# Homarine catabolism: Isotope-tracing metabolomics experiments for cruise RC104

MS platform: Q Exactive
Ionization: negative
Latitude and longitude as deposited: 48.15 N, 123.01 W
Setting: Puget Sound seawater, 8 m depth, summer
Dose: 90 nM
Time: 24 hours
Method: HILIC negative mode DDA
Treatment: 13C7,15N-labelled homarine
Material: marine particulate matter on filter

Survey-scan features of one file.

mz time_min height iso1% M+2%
227.916 22.43 2.2e4 - -
196.062 22.48 2.1e4 - -
160.953 22.48 1.8e4 - -
157.011 22.50 2.1e4 - -
137.071 22.50 1.7e4 - -
229.084 22.50 1.5e4 - -
123.066 22.50 1.5e4 - -
149.071 22.50 1.4e4 - -
247.912 22.52 1.9e4 - -
199.170 22.52 1.5e4 - -
278.881 22.52 1.4e4 - -
207.052 22.54 1.4e4 - -
235.121 22.56 1.5e4 - -
268.920 22.56 1.4e4 - -
131.043 22.56 1.4e4 - -
96.027 22.58 1.6e4 - -
211.066 22.58 1.4e4 - -
71.013 22.61 1.6e4 - -
277.889 22.61 1.4e4 - -
362.855 22.63 2.2e4 - -
138.913 22.65 1.4e4 - -
92.974 22.67 1.4e4 - -
305.875 22.70 3.6e4 - -
229.084 22.70 2.1e4 - -
141.000 22.72 7.2e4 - -
212.018 22.72 3.6e4 - -
211.062 22.72 1.4e4 - -
199.073 22.72 1.4e4 - -
161.046 22.74 8.9e4 - -
230.068 22.74 2.3e4 - -
225.089 22.74 1.9e4 - -
108.032 22.74 1.6e4 - -
124.059 22.74 1.4e4 - -
146.046 22.76 2.4e4 - -
230.104 22.76 2.0e4 - -
61.026 22.76 1.6e4 - -
122.054 22.76 1.5e4 - -
61.115 22.79 9.1e4 - -
61.002 22.79 2.5e4 - -
172.969 22.80 4.9e4 - -
61.115 22.82 8.2e4 - -
253.902 22.82 1.9e4 - -
160.948 22.82 1.7e4 - -
277.889 22.82 1.6e4 - -
134.984 22.85 3.3e4 - -
61.017 22.85 2.6e4 - -
154.971 22.87 2.2e4 - -
206.952 22.89 1.8e4 - -
229.084 22.89 1.5e4 - -
300.905 22.92 2.4e4 - -
190.081 22.94 1.5e4 - -
118.008 22.96 7.7e4 - -
152.082 22.96 2.0e4 - -
324.854 22.96 1.8e4 - -
247.912 22.96 1.6e4 - -
188.093 22.96 1.5e4 - -
61.115 22.98 7.3e4 - -
190.942 22.98 4.4e4 - -
234.933 22.98 2.6e4 - -
335.852 23.00 2.5e4 - -
212.132 23.02 3.1e4 - -
314.881 23.05 3.0e4 - -
157.011 23.05 2.2e4 - -
188.065 23.05 1.7e4 - -
211.279 23.07 3.9e4 - -
212.018 23.07 3.3e4 - -
174.965 23.07 2.0e4 - -
291.869 23.07 1.9e4 - -
249.896 23.09 2.7e4 - -
232.896 23.12 5.6e4 - -
224.918 23.12 2.9e4 - -
249.884 23.12 2.7e4 - -
160.953 23.12 2.1e4 - -
192.052 23.12 1.5e4 - -
140.965 23.14 9.0e4 - -
280.905 23.14 5.6e4 - -
241.895 23.14 2.7e4 - -
165.066 23.14 1.8e4 - -
222.929 23.16 4.0e4 - -
90.932 23.16 2.7e4 - -
202.918 23.16 2.0e4 - -
344.851 23.16 2.0e4 - -
199.073 23.16 1.9e4 - -
253.902 23.16 1.8e4 - -
255.100 23.16 1.6e4 - -
76.990 23.18 4.3e4 - -
294.877 23.18 3.2e4 - -
241.907 23.18 1.9e4 - -
103.029 23.18 1.6e4 - -
164.939 23.20 1.1e5 - -
152.983 23.20 3.7e4 - -
61.016 23.20 2.6e4 - -
190.918 23.22 6.9e4 - -
75.993 23.22 3.3e4 - -
258.100 23.22 2.0e4 - -
61.115 23.24 8.3e4 - -
188.954 23.24 6.1e4 - -
327.863 23.24 2.6e4 - -
150.958 23.24 2.6e4 - -
305.874 23.24 1.9e4 - -
